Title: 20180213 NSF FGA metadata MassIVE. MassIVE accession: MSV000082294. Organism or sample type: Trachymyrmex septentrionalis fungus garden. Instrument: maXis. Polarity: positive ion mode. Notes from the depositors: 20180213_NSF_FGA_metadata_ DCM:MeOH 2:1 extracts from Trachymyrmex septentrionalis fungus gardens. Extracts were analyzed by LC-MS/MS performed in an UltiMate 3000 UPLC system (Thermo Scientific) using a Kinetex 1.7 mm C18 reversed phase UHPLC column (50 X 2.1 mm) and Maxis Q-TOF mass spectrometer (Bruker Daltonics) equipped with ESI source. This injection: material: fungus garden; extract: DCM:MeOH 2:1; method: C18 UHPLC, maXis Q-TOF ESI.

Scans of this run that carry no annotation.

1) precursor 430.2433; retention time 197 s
pk 371.963 457
pk 342.912 399
pk 298.200 561
pk 261.057 399
pk 243.147 391
pk 217.126 781
pk 216.122 9999
pk 176.096 470
pk 159.064 3147
pk 123.121 1180
pk 116.043 573
pk 115.037 1609
pk 110.069 432
pk 102.090 769

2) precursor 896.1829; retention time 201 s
pk 808.016 1701
pk 645.002 1586
pk 644.744 1566
pk 644.022 1837
pk 622.032 1509
pk 613.812 1412
pk 563.111 1412
pk 547.056 1566
pk 293.171 1817
pk 282.990 1450
pk 277.175 3095
pk 277.143 1354
pk 276.163 2978
pk 275.166 9999

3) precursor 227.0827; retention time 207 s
pk 213.051 420
pk 195.054 474
pk 186.099 634
pk 186.073 542
pk 185.074 8114
pk 168.062 695
pk 167.098 978
pk 167.063 9999
pk 167.040 695
pk 153.004 397
pk 143.998 626
pk 140.050 2766
pk 100.118 825

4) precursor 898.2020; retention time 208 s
pk 645.011 346
pk 644.003 1826
pk 372.770 406
pk 278.184 1326
pk 278.137 1846
pk 277.178 9999
pk 218.111 973

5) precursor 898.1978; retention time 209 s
pk 645.011 508
pk 644.008 1827
pk 278.179 1875
pk 278.140 545
pk 277.177 9999
pk 218.121 305

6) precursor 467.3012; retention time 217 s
pk 429.151 870
pk 368.806 1090
pk 259.081 1057
pk 243.229 837
pk 201.087 848
pk 199.095 914
pk 177.114 3789
pk 159.077 1200
pk 155.096 1046
pk 142.966 1123
pk 135.098 1002
pk 134.088 1861
pk 133.086 9999
pk 102.063 1211

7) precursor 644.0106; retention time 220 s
pk 644.008 9999
pk 614.802 1127
pk 604.057 1285
pk 602.020 6015
pk 582.013 2951
pk 544.008 1031
pk 519.000 1571
pk 508.923 1016
pk 498.040 1174
pk 454.003 1190
pk 287.953 1269
pk 272.986 1095
pk 228.912 1111
pk 182.978 1285

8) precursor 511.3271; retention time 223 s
pk 350.886 898
pk 334.092 985
pk 287.145 952
pk 239.147 1093
pk 239.065 952
pk 221.146 1288
pk 199.128 1937
pk 177.112 4426
pk 155.102 1093
pk 144.077 1039
pk 133.123 1093
pk 133.087 9999
pk 115.025 1039
pk 102.067 2229

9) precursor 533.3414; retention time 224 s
pk 243.154 1225
pk 243.126 807
pk 235.050 898
pk 221.143 1195
pk 199.130 746
pk 188.099 1172
pk 177.113 5371
pk 147.094 860
pk 146.090 890
pk 144.077 731
pk 133.087 9999
pk 115.077 1119
pk 111.075 1012
pk 102.066 1355

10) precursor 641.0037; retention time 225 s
pk 641.013 2225
pk 603.030 1499
pk 602.020 9999
pk 576.224 951
pk 559.555 1276
pk 547.259 951
pk 546.129 1029
pk 487.191 828
pk 447.097 872
pk 409.104 783
pk 350.157 1052
pk 343.084 917
pk 310.999 906
pk 229.154 872

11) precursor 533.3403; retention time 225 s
pk 364.015 1477
pk 311.205 997
pk 223.059 1043
pk 221.147 1196
pk 178.154 926
pk 177.112 5908
pk 175.095 1289
pk 165.093 1348
pk 155.097 914
pk 133.113 1594
pk 133.086 9999
pk 124.078 2356
pk 115.073 950
pk 102.062 2086

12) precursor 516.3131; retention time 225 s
pk 387.069 1257
pk 358.977 1658
pk 353.127 1695
pk 350.883 1352
pk 335.019 1866
pk 296.024 1943
pk 281.861 1371
pk 256.099 1658
pk 254.061 1466
pk 200.112 1733
pk 175.847 1562
pk 133.086 9999
pk 131.070 1295
pk 117.096 1390

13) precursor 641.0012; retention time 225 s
pk 620.712 1082
pk 602.013 9999
pk 588.215 1097
pk 543.012 1832
pk 540.026 1487
pk 455.986 967
pk 446.746 1125
pk 430.086 1197
pk 405.047 1341
pk 395.964 895
pk 379.029 952
pk 272.891 1125
pk 261.985 1068
pk 133.034 1183

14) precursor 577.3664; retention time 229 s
pk 359.185 1171
pk 282.906 1214
pk 251.143 1065
pk 224.054 1044
pk 221.137 2396
pk 221.111 1012
pk 217.117 937
pk 177.112 6679
pk 175.094 1767
pk 146.092 1352
pk 144.078 1650
pk 133.085 9999
pk 131.080 1075
pk 112.056 1395

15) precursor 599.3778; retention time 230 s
pk 442.896 837
pk 439.009 821
pk 283.888 788
pk 188.105 903
pk 177.113 5712
pk 175.101 1421
pk 164.097 796
pk 155.095 911
pk 144.076 961
pk 133.086 9999
pk 133.063 1158
pk 131.073 1256
pk 124.075 1042
pk 111.089 1190

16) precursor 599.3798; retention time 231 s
pk 487.849 1564
pk 434.113 1050
pk 415.263 1252
pk 402.767 1122
pk 347.227 1634
pk 265.159 2088
pk 221.135 1265
pk 177.120 1837
pk 177.100 1837
pk 155.095 1289
pk 135.092 1133
pk 134.100 1252
pk 133.085 9999
pk 132.995 1050

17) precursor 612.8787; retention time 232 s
pk 574.137 1365
pk 523.250 2141
pk 471.982 1312
pk 441.270 1795
pk 364.039 2038
pk 312.832 1433
pk 301.223 1899
pk 283.172 2262
pk 221.144 1365
pk 205.187 1969
pk 199.126 1640
pk 177.111 5507
pk 133.084 9999
pk 113.045 1572

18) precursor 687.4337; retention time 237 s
pk 678.928 1736
pk 643.997 1943
pk 614.347 1483
pk 540.017 1988
pk 402.985 1395
pk 222.141 1424
pk 221.137 4970
pk 177.111 6498
pk 175.092 2641
pk 166.095 1454
pk 147.069 1676
pk 144.079 1632
pk 133.085 9999
pk 102.067 1750

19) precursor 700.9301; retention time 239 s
pk 644.009 9999
pk 575.942 1435
pk 567.995 1174
pk 509.014 1224
pk 500.087 1077
pk 463.001 1125
pk 391.173 1810
pk 348.939 1174
pk 307.755 1925
pk 246.949 1125
pk 221.148 1256
pk 177.114 3947
pk 173.077 1109
pk 133.087 5971

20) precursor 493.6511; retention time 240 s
pk 430.968 1997
pk 355.953 1520
pk 241.079 1431
pk 233.021 1501
pk 221.137 2881
pk 186.999 1501
pk 181.048 1431
pk 177.111 7792
pk 175.133 1520
pk 167.947 1943
pk 156.101 2049
pk 144.075 3391
pk 133.086 9999
pk 117.090 1855

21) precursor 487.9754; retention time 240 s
pk 332.894 1660
pk 297.834 1738
pk 282.177 1972
pk 275.098 1621
pk 257.180 2285
pk 245.058 1894
pk 240.116 1972
pk 205.104 1621
pk 182.038 1933
pk 177.116 2304
pk 159.102 1777
pk 155.101 1933
pk 142.086 1972
pk 133.087 9999

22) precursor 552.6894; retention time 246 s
pk 360.915 1317
pk 282.190 1442
pk 271.135 1334
pk 263.142 1423
pk 221.090 1352
pk 200.129 1655
pk 188.039 2010
pk 178.016 1637
pk 177.110 6103
pk 152.061 1993
pk 134.091 1442
pk 133.086 9999
pk 113.064 1583
pk 103.061 2295

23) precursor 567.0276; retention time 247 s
pk 538.133 2024
pk 412.207 1488
pk 317.104 1488
pk 280.022 1955
pk 265.163 1955
pk 258.111 1557
pk 232.133 1539
pk 221.135 1522
pk 177.110 9999
pk 176.098 1712
pk 134.076 1765
pk 133.086 4636
pk 133.068 1712
pk 117.093 4187

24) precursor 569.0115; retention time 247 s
pk 488.659 1846
pk 391.190 2849
pk 372.227 1684
pk 354.181 2168
pk 305.162 2025
pk 287.145 1631
pk 265.160 2688
pk 254.129 1631
pk 221.136 4838
pk 199.130 2347
pk 177.112 9999
pk 168.112 1595
pk 159.103 2976
pk 133.084 6450

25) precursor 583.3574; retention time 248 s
pk 558.015 1592
pk 463.249 1041
pk 302.184 1114
pk 254.137 1407
pk 239.151 1211
pk 221.139 1407
pk 188.105 1529
pk 177.110 8017
pk 175.097 1592
pk 155.104 1261
pk 140.942 1236
pk 133.085 9999
pk 117.093 2815
pk 102.067 1689

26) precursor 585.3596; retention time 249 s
pk 558.017 2536
pk 530.782 1350
pk 455.998 1719
pk 221.136 3178
pk 178.114 3083
pk 177.112 9999
pk 175.100 2019
pk 155.107 1378
pk 147.092 1747
pk 146.099 1800
pk 133.085 6205
pk 124.086 3220
pk 113.060 1582
pk 102.070 3574

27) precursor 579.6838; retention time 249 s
pk 464.567 1847
pk 375.184 1277
pk 267.010 1291
pk 256.055 1637
pk 232.090 1291
pk 221.134 2492
pk 219.118 1321
pk 188.096 1487
pk 178.119 2553
pk 177.113 4399
pk 142.935 1306
pk 133.084 9999
pk 124.077 1382
pk 102.068 1337

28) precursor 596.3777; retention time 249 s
pk 437.238 1800
pk 254.149 2281
pk 232.132 1960
pk 221.141 2871
pk 199.123 2281
pk 188.102 2281
pk 177.109 9999
pk 175.097 1728
pk 147.096 2531
pk 145.081 2763
pk 133.086 8359
pk 124.083 2317
pk 117.088 1889
pk 102.067 3369

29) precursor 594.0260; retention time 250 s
pk 569.327 1888
pk 512.279 1849
pk 401.997 1689
pk 303.018 1629
pk 199.122 2306
pk 177.114 5248
pk 168.110 1789
pk 160.107 1849
pk 155.101 1629
pk 154.100 1650
pk 147.102 1730
pk 146.089 1908
pk 133.086 9999
pk 117.088 1629

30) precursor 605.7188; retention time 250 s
pk 584.650 1291
pk 579.813 1348
pk 356.194 1250
pk 332.173 1291
pk 287.168 1166
pk 221.143 2986
pk 177.114 9999
pk 160.105 1361
pk 157.090 1402
pk 146.092 2250
pk 144.078 1833
pk 133.086 6747
pk 126.055 1402
pk 102.073 1542
